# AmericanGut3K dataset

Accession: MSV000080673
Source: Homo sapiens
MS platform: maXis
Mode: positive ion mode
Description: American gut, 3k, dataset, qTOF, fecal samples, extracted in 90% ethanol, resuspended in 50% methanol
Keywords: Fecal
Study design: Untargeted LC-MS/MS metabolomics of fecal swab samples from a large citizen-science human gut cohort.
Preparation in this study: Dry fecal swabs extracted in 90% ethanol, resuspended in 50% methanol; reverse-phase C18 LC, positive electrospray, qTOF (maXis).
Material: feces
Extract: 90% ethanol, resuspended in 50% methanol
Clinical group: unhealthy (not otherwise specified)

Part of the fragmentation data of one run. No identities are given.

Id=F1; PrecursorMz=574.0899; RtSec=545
# peak_mz, height
175.1336, 999
117.0921, 697
572.4247, 296
215.1444, 268
146.1101, 218
115.0740, 171
295.2202, 159
186.0866, 146
310.3027, 131
262.1851, 128
245.1657, 121
571.4201, 121
320.2379, 118
390.2442, 112
429.2860, 112
244.1666, 106
291.1739, 106
528.4263, 106
99.0786, 103
186.1252, 103
108.0845, 100
198.2276, 100
//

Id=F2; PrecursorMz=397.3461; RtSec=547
# peak_mz, height
397.3500, 999
97.0642, 149
109.0660, 122
197.1329, 108
101.0997, 105
334.1174, 100
89.0592, 97
370.1226, 95
395.1811, 89
217.1608, 81
353.2272, 81
97.0978, 78
163.1148, 78
255.2036, 78
85.1013, 76
358.2553, 76
119.0853, 70
199.0702, 70
98.0675, 65
149.0959, 65
149.1304, 65
175.0665, 65
//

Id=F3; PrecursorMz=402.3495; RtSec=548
# peak_mz, height
402.3492, 999
137.0600, 295
177.0912, 197
138.0663, 103
136.0521, 101
178.0940, 43
163.0784, 37
150.0674, 36
191.1071, 31
123.0446, 15
149.0937, 12
151.0710, 11
83.0863, 10
149.0607, 10
85.1023, 9
//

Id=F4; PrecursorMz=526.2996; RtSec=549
# peak_mz, height
467.2651, 999
485.2932, 856
121.0984, 765
238.2537, 700
524.4735, 635
503.2805, 545
236.9898, 506
524.5829, 493
227.2010, 441
259.0088, 441
119.0873, 428
215.1109, 428
250.9730, 428
256.2338, 428
207.0824, 415
271.0003, 415
238.2317, 402
395.3382, 402
486.2808, 402
155.0644, 389
264.1598, 389
291.3092, 389
//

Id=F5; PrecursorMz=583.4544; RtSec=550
# peak_mz, height
583.4546, 999
581.4400, 750
117.0944, 40
175.1336, 39
558.0193, 36
81.0337, 30
581.3510, 26
//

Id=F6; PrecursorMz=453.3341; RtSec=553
# peak_mz, height
453.3315, 999
187.0376, 541
188.0386, 68
451.2393, 33
228.0659, 25
389.0167, 23
411.2666, 22
450.3624, 22
300.1289, 21
98.9776, 20
145.0923, 20
293.0281, 20
423.3611, 20
85.0987, 19
405.3253, 19
451.3283, 19
388.1960, 18
391.7007, 18
267.1686, 17
//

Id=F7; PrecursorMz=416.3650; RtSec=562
# peak_mz, height
416.3658, 999
151.0746, 585
191.1085, 151
150.0692, 126
189.0890, 124
152.0820, 91
123.0781, 71
177.0892, 64
205.1265, 48
414.3702, 48
119.0875, 46
189.1290, 34
179.1070, 33
206.1270, 33
387.3402, 32
400.3580, 30
192.1170, 29
106.0738, 25
162.0708, 25
175.0684, 25
105.0618, 24
148.0382, 24
//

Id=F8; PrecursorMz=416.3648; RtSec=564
# peak_mz, height
416.3643, 999
151.0752, 586
191.1066, 160
150.0676, 101
152.0798, 88
177.0898, 56
205.1225, 41
123.0799, 29
192.1102, 26
122.0724, 25
//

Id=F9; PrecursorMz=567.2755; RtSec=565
# peak_mz, height
310.3084, 999
565.5709, 663
282.2772, 651
165.0921, 382
438.3474, 360
567.2823, 219
327.3374, 216
281.2908, 165
309.3221, 158
264.2618, 156
313.2730, 156
551.5310, 156
283.2551, 151
132.0780, 124
439.3455, 124
510.4909, 124
436.3602, 117
565.4570, 117
88.0530, 102
252.2644, 100
565.5224, 100
266.2778, 92
//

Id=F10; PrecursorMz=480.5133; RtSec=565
# peak_mz, height
480.5178, 999
87.0461, 79
98.9807, 65
105.0630, 63
89.0571, 46
168.0679, 46
180.0762, 44
268.1742, 41
432.3649, 38
117.0922, 35
157.1173, 35
179.0671, 30
359.2134, 30
465.3677, 30
107.0834, 28
345.1479, 28
284.2818, 27
314.1445, 25
//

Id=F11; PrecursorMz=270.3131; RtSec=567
# peak_mz, height
270.3148, 999
218.1574, 84
227.0561, 61
187.1102, 52
163.1476, 44
227.2622, 38
//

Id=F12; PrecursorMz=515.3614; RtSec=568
# peak_mz, height
515.3573, 999
469.3105, 116
471.5146, 103
225.1739, 90
183.1232, 85
249.1657, 83
264.2758, 83
285.2873, 83
512.5018, 80
189.0542, 75
316.2740, 72
89.0608, 70
172.0920, 70
409.4487, 70
500.4026, 70
487.9775, 62
494.4149, 62
512.3821, 62
166.0789, 59
395.0779, 57
420.2856, 57
496.3551, 57
//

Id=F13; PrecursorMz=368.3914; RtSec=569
# peak_mz, height
234.2225, 999
326.3392, 705
366.1930, 676
97.0976, 647
//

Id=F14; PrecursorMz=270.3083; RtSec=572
# peak_mz, height
82.0738, 999
81.0707, 847
148.0857, 726
85.1019, 605
136.0912, 575
268.2996, 545
//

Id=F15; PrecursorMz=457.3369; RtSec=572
# peak_mz, height
457.3416, 999
455.3447, 175
455.3755, 113
249.1637, 90
173.1367, 84
283.1637, 73
410.3012, 68
440.4116, 65
455.0233, 65
167.1407, 59
174.0097, 59
441.3795, 59
187.0345, 56
349.3339, 51
//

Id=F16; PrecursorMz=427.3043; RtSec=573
# peak_mz, height
165.0918, 999
427.3056, 697
205.1200, 324
177.0902, 228
203.1067, 168
219.1342, 166
191.1082, 148
187.1118, 140
162.0688, 114
149.0943, 106
191.0721, 104
305.1738, 98
166.0989, 90
401.3323, 90
163.1084, 86
151.0640, 84
122.1070, 74
163.0813, 68
388.3309, 68
81.0674, 64
156.0950, 64
205.1599, 64
//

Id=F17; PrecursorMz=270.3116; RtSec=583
# peak_mz, height
270.3139, 999
85.0955, 48
99.1139, 48
180.1330, 41
132.0870, 33
133.0766, 29
268.0437, 27
//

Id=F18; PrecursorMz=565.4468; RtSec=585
# peak_mz, height
310.3152, 999
562.3401, 943
282.2747, 789
563.3283, 709
327.3358, 669
562.4048, 613
283.2903, 395
563.3793, 379
551.5615, 330
90.9767, 290
285.2926, 282
550.5258, 274
256.2651, 250
283.2524, 250
299.3184, 250
561.6910, 242
548.3270, 234
89.0560, 226
308.2582, 226
461.0244, 209
312.2602, 193
481.2652, 185
//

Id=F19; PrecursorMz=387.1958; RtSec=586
# peak_mz, height
387.2000, 999
341.1991, 184
385.2581, 164
385.3437, 145
97.0642, 118
158.1170, 108
283.1522, 100
141.0938, 86
385.2914, 86
89.0578, 81
131.0487, 78
133.0860, 73
271.1482, 69
343.1957, 61
368.3804, 56
120.0831, 49
368.2216, 47
//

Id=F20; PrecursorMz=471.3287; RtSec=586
# peak_mz, height
471.3320, 999
469.3406, 203
433.4394, 196
207.1169, 107
105.0488, 104
468.3807, 102
125.0975, 83
192.1849, 78
214.1496, 78
121.0907, 76
349.3447, 70
133.0676, 63
298.3144, 60
469.5678, 60
468.5509, 55
139.1510, 50
255.2311, 50
212.2458, 47
327.1978, 42
433.3691, 42
439.2555, 42
//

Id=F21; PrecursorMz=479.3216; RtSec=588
# peak_mz, height
479.3237, 999
98.9849, 989
267.1744, 245
476.2923, 122
135.1204, 90
465.3438, 87
477.4753, 85
435.3800, 80
137.0614, 78
287.1995, 78
437.3456, 78
475.2787, 78
476.2504, 73
212.1324, 68
83.0804, 66
274.2574, 66
417.4084, 66
116.9949, 63
124.9377, 58
142.9518, 53
141.0688, 51
270.2527, 49
//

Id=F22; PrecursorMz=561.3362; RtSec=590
# peak_mz, height
559.3794, 999
124.0876, 309
165.0903, 225
558.3681, 96
515.3250, 88
292.1537, 86
559.5198, 82
402.2142, 74
241.1104, 66
330.1654, 66
282.2822, 58
457.1274, 56
558.6281, 56
160.1249, 54
479.3326, 54
284.2830, 52
476.3582, 50
132.1004, 48
266.2823, 48
310.3044, 46
492.9842, 44
512.3054, 44
//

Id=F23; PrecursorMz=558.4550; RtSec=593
# peak_mz, height
558.4551, 999
165.0914, 236
515.3185, 172
555.4080, 102
556.5257, 93
284.3022, 90
88.0523, 86
292.2123, 79
493.6619, 74
135.0483, 72
87.0451, 70
454.6676, 70
124.0888, 65
152.0731, 65
415.3330, 65
229.1150, 63
234.1480, 63
299.1367, 63
325.2899, 63
135.1184, 60
469.3260, 60
179.0765, 58
//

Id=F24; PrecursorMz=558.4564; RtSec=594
# peak_mz, height
558.4530, 999
457.2787, 194
292.1676, 93
203.1327, 90
515.3071, 80
229.1246, 77
92.0606, 71
193.0911, 67
445.3741, 67
109.1008, 65
151.0755, 60
231.1391, 60
556.4419, 60
517.3320, 58
556.3034, 58
282.2827, 56
470.3239, 56
88.0363, 54
554.8717, 54
163.0638, 52
164.0664, 50
555.2858, 50
//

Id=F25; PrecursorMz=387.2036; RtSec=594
# peak_mz, height
387.2000, 999
385.2553, 363
385.2785, 265
341.1942, 76
304.9803, 62
382.6855, 58
193.1922, 56
339.3337, 51
368.3711, 51
128.1048, 49
113.1287, 40
283.1408, 36
//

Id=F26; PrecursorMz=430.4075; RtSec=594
# peak_mz, height
430.4033, 999
165.0906, 144
428.3078, 94
205.1204, 52
166.0889, 50
322.2674, 47
98.9833, 46
361.3571, 46
216.1787, 42
427.3128, 42
161.1274, 41
428.4631, 41
428.5163, 34
303.3066, 33
276.2348, 32
382.3035, 32
151.1453, 31
167.0678, 31
397.3974, 31
85.1026, 30
146.0740, 30
426.7245, 27
//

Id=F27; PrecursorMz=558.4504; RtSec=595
# peak_mz, height
558.4547, 999
124.0856, 183
555.4510, 134
292.1508, 124
457.2719, 124
515.3141, 110
279.1671, 98
87.0412, 94
540.4745, 94
124.1139, 77
191.1047, 77
280.1549, 77
88.0864, 75
281.6947, 75
294.1614, 75
125.0781, 73
178.0898, 73
164.0799, 70
201.0909, 70
449.3669, 70
458.3088, 70
185.0912, 68
//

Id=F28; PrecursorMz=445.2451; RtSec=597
# peak_mz, height
445.2419, 999
443.2975, 203
443.3169, 174
341.1927, 72
399.2314, 63
188.1134, 61
168.0727, 54
139.0759, 49
345.2903, 45
280.1505, 43
442.2964, 43
399.1660, 41
295.1878, 40
400.2456, 40
443.4559, 40
408.2776, 38
111.1208, 31
//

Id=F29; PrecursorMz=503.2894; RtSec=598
# peak_mz, height
457.2804, 999
501.4381, 754
501.4851, 623
501.3163, 606
399.2255, 524
227.9116, 475
87.0547, 442
500.4164, 442
501.3551, 426
258.1589, 410
197.1222, 393
429.3801, 393
109.1022, 360
500.2999, 360
279.8129, 344
400.2162, 295
//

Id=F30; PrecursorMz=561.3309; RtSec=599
# peak_mz, height
561.3243, 999
558.4557, 972
559.3813, 438
559.4572, 431
559.5253, 163
165.0912, 110
558.3591, 86
163.0653, 73
195.0381, 65
285.0871, 64
246.1456, 60
293.1740, 55
515.3049, 51
281.1640, 48
292.1572, 47
512.4430, 46
533.9984, 46
247.1466, 43
264.2586, 43
124.0370, 40
145.1017, 39
177.0784, 38
//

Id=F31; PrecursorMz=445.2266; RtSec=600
# peak_mz, height
443.3310, 999
443.2882, 574
399.2424, 440
379.0069, 239
274.1410, 231
357.1952, 231
203.1076, 209
389.2805, 201
371.2242, 186
385.3580, 186
173.0986, 171
396.0756, 171
331.3510, 164
286.2471, 157
187.1433, 149
400.2442, 127
442.3605, 127
//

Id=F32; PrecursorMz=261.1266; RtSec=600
# peak_mz, height
261.1302, 999
90.9761, 195
246.0641, 133
197.0378, 91
201.1257, 88
231.0294, 52
//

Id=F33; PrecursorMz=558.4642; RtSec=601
# peak_mz, height
292.1588, 999
556.3641, 897
87.0448, 673
206.1499, 612
246.1518, 612
515.3188, 571
203.1255, 479
512.4452, 469
195.0394, 428
555.4243, 428
165.0668, 418
131.0819, 336
319.2069, 306
554.4759, 306
119.0822, 285
151.0231, 285
215.1018, 285
500.1113, 275
146.0868, 265
165.0887, 265
411.2766, 265
124.0848, 255
//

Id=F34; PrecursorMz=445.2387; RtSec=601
# peak_mz, height
445.2415, 999
443.3409, 214
399.2367, 188
443.0585, 84
205.1060, 77
82.9479, 70
417.3732, 70
403.2003, 67
185.1280, 63
443.2979, 58
139.0787, 56
375.1646, 56
405.9712, 53
235.7699, 39
//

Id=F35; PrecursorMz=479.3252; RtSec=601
# peak_mz, height
479.3239, 999
98.9850, 363
311.1358, 193
100.9896, 121
267.1695, 81
214.0883, 78
476.2944, 66
477.2740, 66
477.3240, 66
333.1575, 63
124.9398, 60
299.2074, 60
419.2507, 49
423.0001, 49
468.3054, 49
465.3657, 46
//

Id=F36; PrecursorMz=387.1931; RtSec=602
# peak_mz, height
385.2580, 999
385.2889, 578
283.1506, 351
385.0147, 169
198.1886, 107
327.2750, 107
306.2852, 89
341.1938, 89
367.2556, 75
//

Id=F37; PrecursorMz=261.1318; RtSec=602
# peak_mz, height
261.1318, 999
206.1149, 164
179.1066, 108
218.1094, 85
//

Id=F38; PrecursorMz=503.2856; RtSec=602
# peak_mz, height
503.2857, 999
457.2779, 179
501.3699, 102
364.3731, 81
501.4215, 57
164.1107, 55
295.1930, 55
382.8937, 55
241.1079, 53
400.2361, 53
500.3811, 53
338.0699, 51
480.9865, 49
165.0952, 47
377.1855, 45
500.2609, 43
430.3669, 41
501.3016, 41
501.7702, 41
150.9694, 35
411.2667, 35
//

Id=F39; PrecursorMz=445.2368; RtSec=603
# peak_mz, height
445.2401, 999
443.2898, 228
443.3376, 212
399.2342, 156
95.0870, 57
203.1064, 55
216.0575, 55
442.4756, 50
309.2131, 48
342.2688, 43
139.0753, 41
205.1628, 41
233.7624, 41
319.2268, 41
400.2394, 41
442.3615, 39
389.1768, 38
221.1232, 33
312.0899, 33
82.9443, 31
141.0529, 31
404.9672, 31
//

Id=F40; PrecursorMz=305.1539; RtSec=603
# peak_mz, height
305.1583, 999
91.0485, 48
154.9868, 46
285.3021, 42
303.2238, 41
303.3181, 39
303.1379, 35
//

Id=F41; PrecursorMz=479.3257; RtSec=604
# peak_mz, height
479.3232, 999
98.9845, 300
124.9392, 159
341.1334, 138
83.0856, 115
189.1647, 111
311.1354, 105
365.0374, 101
476.2046, 98
118.9956, 91
301.0471, 88
133.0792, 81
243.2363, 81
351.2689, 81
254.1921, 78
436.3558, 78
159.0764, 71
477.4125, 71
158.9844, 64
459.2771, 64
268.1713, 61
435.3540, 57
//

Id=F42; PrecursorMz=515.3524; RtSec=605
# peak_mz, height
515.3569, 999
513.3902, 257
256.2562, 79
161.0481, 74
283.2607, 74
512.3734, 59
133.0883, 54
217.0865, 47
165.0875, 45
117.0903, 43
473.3758, 43
495.3901, 43
467.3551, 41
469.3816, 41
187.1504, 40
475.3911, 38
495.4839, 38
513.3191, 36
298.9878, 31
444.9875, 31
455.3322, 31
512.3303, 31
//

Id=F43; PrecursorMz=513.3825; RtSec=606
# peak_mz, height
147.0398, 999
513.3881, 979
142.0322, 879
511.4184, 739
207.1013, 699
415.2401, 659
229.2249, 640
400.2526, 640
177.1131, 619
485.4555, 600
493.2887, 579
477.3612, 560
187.0396, 539
467.4589, 539
466.2638, 520
510.1281, 480
510.3691, 480
91.0906, 440
370.2243, 440
467.4287, 440
493.9731, 440
494.3730, 440
//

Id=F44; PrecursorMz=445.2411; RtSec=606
# peak_mz, height
445.2386, 999
443.2934, 241
443.3363, 190
165.0997, 123
341.1863, 123
399.2269, 123
216.8782, 92
111.1200, 89
191.1077, 80
242.1002, 66
357.1791, 66
342.1894, 63
443.2349, 63
427.3193, 52
//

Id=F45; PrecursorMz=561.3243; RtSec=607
# peak_mz, height
558.4527, 999
559.3770, 703
561.3248, 684
559.4515, 248
559.5167, 201
292.1541, 83
165.0914, 75
515.3165, 60
151.0761, 57
246.1461, 52
280.1574, 50
279.1443, 40
202.1126, 36
155.0718, 35
512.4366, 35
542.9293, 35
553.5715, 34
518.4141, 33
191.0887, 32
//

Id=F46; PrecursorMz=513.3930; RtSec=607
# peak_mz, height
513.3879, 999
256.2664, 628
438.3952, 263
283.2607, 237
510.4023, 199
510.5489, 186
161.0535, 179
469.3136, 179
470.3099, 166
361.1882, 160
88.0741, 154
511.4546, 154
89.0613, 141
469.9523, 135
497.3214, 135
511.4048, 128
427.2651, 122
511.2537, 122
429.4160, 109
475.2613, 109
//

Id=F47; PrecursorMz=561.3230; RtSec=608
# peak_mz, height
561.3243, 999
558.4525, 925
559.3812, 723
559.4547, 708
165.0884, 129
124.0897, 113
515.3154, 103
469.3085, 97
190.0823, 92
246.1482, 90
292.1524, 76
177.0867, 70
516.3246, 65
178.0884, 52
485.7328, 51
559.5453, 48
215.1857, 47
383.2644, 45
558.3551, 44
183.0581, 39
87.0415, 38
516.1348, 38
//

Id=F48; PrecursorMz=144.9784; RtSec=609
# peak_mz, height
121.9669, 999
131.9610, 209
122.9692, 49
//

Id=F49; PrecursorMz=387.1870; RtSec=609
# peak_mz, height
385.2532, 999
385.3476, 330
205.2001, 256
385.3828, 256
342.1792, 231
125.0848, 173
341.2070, 165
319.2178, 140
368.3903, 140
//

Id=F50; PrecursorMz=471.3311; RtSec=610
# peak_mz, height
471.3307, 999
469.3162, 99
151.1134, 54
384.3710, 54
468.2732, 49
296.3286, 45
468.5459, 45
125.1328, 44
469.3723, 42
468.4677, 40
469.2523, 38
293.1244, 35
468.3743, 35
425.2654, 31
//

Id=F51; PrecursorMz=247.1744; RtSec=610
# peak_mz, height
124.0870, 999
125.0889, 243
165.1136, 157
206.1397, 80
149.0911, 55
189.1124, 52
206.1081, 52
//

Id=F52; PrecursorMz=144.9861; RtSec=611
# peak_mz, height
121.9654, 999
144.9825, 347
131.9626, 163
91.0191, 48
//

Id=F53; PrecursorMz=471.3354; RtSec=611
# peak_mz, height
469.3403, 999
469.4042, 822
468.4177, 644
89.0594, 577
165.1620, 577
304.9781, 577
468.9970, 577
457.3465, 533
187.0329, 488
409.2506, 488
301.1372, 378
//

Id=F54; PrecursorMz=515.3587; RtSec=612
# peak_mz, height
515.3513, 999
513.3850, 392
376.9548, 123
128.0697, 94
513.3337, 87
305.2624, 78
467.4099, 64
393.2180, 59
513.4384, 57
513.5273, 54
371.2554, 52
408.7868, 52
512.4864, 52
204.1756, 45
283.2648, 45
319.3068, 45
345.3073, 42
513.2480, 42
346.3406, 40
//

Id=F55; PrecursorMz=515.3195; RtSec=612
# peak_mz, height
513.3894, 999
513.3380, 380
134.0280, 333
512.4689, 333
354.8098, 295
513.4324, 295
469.3038, 276
179.1067, 266
413.3511, 266
153.0534, 247
436.3877, 228
256.2605, 209
513.2583, 200
485.4024, 181
512.5108, 181
507.9856, 162
273.9016, 152
283.2559, 152
//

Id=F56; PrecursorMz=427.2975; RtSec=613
# peak_mz, height
427.3017, 999
425.2911, 107
165.0923, 102
330.2098, 93
425.2040, 81
165.0548, 72
424.4853, 72
425.3832, 70
163.1521, 53
177.1264, 49
166.0959, 44
//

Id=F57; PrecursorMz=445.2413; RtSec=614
# peak_mz, height
445.2396, 999
443.2880, 269
399.2354, 172
443.3298, 134
125.1334, 84
188.0913, 79
343.2216, 79
273.1825, 77
342.1981, 75
427.3769, 73
417.2633, 70
320.1455, 53
201.0934, 46
353.2352, 44
419.9623, 40
179.0693, 35
//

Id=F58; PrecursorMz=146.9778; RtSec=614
# peak_mz, height
123.9648, 999
146.9800, 606
133.9604, 223
121.0734, 52
//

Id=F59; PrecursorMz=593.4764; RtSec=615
# peak_mz, height
593.4708, 999
590.3657, 107
283.2603, 68
591.4064, 64
99.1180, 55
591.3843, 55
242.2850, 48
591.5518, 48
117.0931, 46
590.5086, 45
145.1023, 43
242.1967, 42
133.0669, 39
227.2047, 37
578.4369, 37
369.9350, 36
504.5559, 36
415.2195, 34
515.5948, 33
310.3200, 31
591.3088, 31
337.2403, 28
//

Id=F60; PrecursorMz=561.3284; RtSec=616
# peak_mz, height
561.3215, 999
559.3816, 976
559.5183, 215
165.0948, 174
558.4520, 170
559.4495, 120
515.3208, 102
558.9117, 52
310.3187, 48
301.7208, 47
278.1335, 45
482.0794, 45
151.0683, 43
399.2107, 43
166.1011, 39
263.2404, 37
516.3379, 37
558.2770, 36
233.1553, 34
280.1554, 33
469.3333, 32
528.5155, 32
//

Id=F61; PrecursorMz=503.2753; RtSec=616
# peak_mz, height
503.2804, 999
501.3384, 92
487.3474, 67
457.2694, 59
300.1700, 55
500.4444, 50
272.2617, 46
343.1600, 46
458.2627, 36
//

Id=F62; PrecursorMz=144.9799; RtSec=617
# peak_mz, height
121.9663, 999
144.9832, 627
131.9591, 113
123.9642, 66
//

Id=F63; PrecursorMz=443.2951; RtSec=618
# peak_mz, height
399.2345, 999
387.2443, 799
80.9460, 719
341.1938, 719
152.0791, 579
145.0407, 519
359.0299, 500
373.1649, 480
283.1588, 459
441.2824, 459
440.4785, 400
441.3158, 380
400.9783, 360
//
